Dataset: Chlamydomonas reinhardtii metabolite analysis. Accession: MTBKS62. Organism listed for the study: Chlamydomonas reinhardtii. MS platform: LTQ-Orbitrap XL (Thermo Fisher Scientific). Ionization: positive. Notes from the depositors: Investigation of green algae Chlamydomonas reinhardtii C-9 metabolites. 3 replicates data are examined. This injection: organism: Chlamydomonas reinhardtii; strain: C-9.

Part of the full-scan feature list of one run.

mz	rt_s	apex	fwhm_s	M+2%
786.3740	846	5.6e4	12	-
493.2486	846	5.4e4	12	-
462.0933	846	5.2e4	19	-
493.3089	846	5.2e4	14	-
1717.7987	846	3.8e4	48	-
689.2269	846	3.5e4	9	-
166.0511	846	3.4e4	12	-
591.2491	846	3.3e4	12	-
236.1586	849	1.7e5	12	-
236.1608	849	1.4e5	14	-
446.0772	849	1.1e5	17	-
498.0487	849	9.7e4	19	-
613.2319	849	8.4e4	12	-
325.0430	849	7.5e4	27	-
258.1395	849	7.3e4	30	-
394.1058	849	7.1e4	25	-
296.1240	849	5.4e4	20	-
733.1909	849	5.1e4	12	-
236.1666	849	4.9e4	14	-
258.1209	849	4.4e4	17	-
236.1729	849	4.4e4	14	-
574.0437	849	4.1e4	19	-
810.9424	849	3.3e4	40	-
618.0074	849	3.3e4	21	-
294.2022	851	1.2e5	19	-
468.0593	851	5.6e4	19	-
1217.8044	851	4.1e4	24	-
534.9361	851	3.9e4	12	-
908.8929	851	3.7e4	20	-
520.0307	851	3.6e4	19	-
758.4042	851	3.4e4	27	-
892.3764	854	4.3e4	59	-
859.9048	856	1.5e5	130	-
415.4483	856	7.5e4	18	-
411.2030	856	3.5e4	20	-
164.9300	858	1.7e5	20	-
192.0689	858	1.4e5	13	-
226.9515	858	1.4e5	24	-
210.9354	858	1.2e5	23	-
232.9174	858	1.1e5	20	-
374.2032	858	1.0e5	20	-
300.9047	858	6.6e4	18	-
284.8887	858	6.2e4	18	-
541.6148	858	6.0e4	28	-
352.8761	858	5.6e4	18	-
183.9746	858	5.4e4	55	-
235.1869	858	5.1e4	28	-
278.9228	858	4.7e4	20	-
235.1748	858	4.7e4	44	-
360.8836	858	4.7e4	15	-
177.9576	858	4.3e4	20	-
472.0138	858	4.1e4	10	-
330.8941	858	3.7e4	13	-
368.8922	858	3.6e4	13	-
329.1818	858	3.4e4	18	-
294.9388	858	3.3e4	16	-
308.0822	858	3.2e4	10	-
404.8473	858	3.2e4	13	-
570.8266	858	3.1e4	58	-
219.0975	861	2.1e5	11	-
240.9248	861	1.7e5	20	-
229.1410	861	1.5e5	30	-
201.0869	861	1.1e5	14	-
352.0548	861	1.0e5	13	-
450.0317	861	8.9e4	13	-
217.1046	861	8.6e4	92	-
881.3853	861	8.6e4	61	-
309.1306	861	4.4e4	18	-
374.0367	861	4.3e4	13	-
892.8776	861	3.5e4	20	-
1218.8082	861	3.3e4	16	-
311.9829	864	2.0e5	12	-
246.1447	864	1.1e5	14	-
290.0011	864	1.0e5	9	-
238.0742	864	9.0e4	14	-
150.0646	864	7.7e4	12	-
729.2396	864	6.1e4	60	-
281.9936	864	5.6e4	16	-
363.0329	864	4.9e4	19	-
963.9566	864	3.9e4	8	-
223.9631	864	3.5e4	45	-
214.0062	867	1.0e5	16	-
349.9389	867	9.3e4	23	-
327.9569	870	1.9e5	20	-
512.9661	870	4.1e4	14	-
275.9855	870	4.1e4	14	-
520.9322	870	3.4e4	14	-
455.8821	870	3.3e4	17	-
481.8641	873	1.9e5	14	-
374.8085	873	1.8e5	21	-
594.7447	873	1.7e5	21	-
245.1149	873	1.7e5	57	-
359.9048	873	1.5e5	17	-
381.8867	873	1.5e5	17	-
465.8901	873	1.5e5	17	-
381.9288	873	1.5e5	17	-
565.8255	873	1.4e5	14	-
1143.6582	873	1.4e5	95	-
497.8380	873	1.4e5	14	-
458.7698	873	1.4e5	17	-
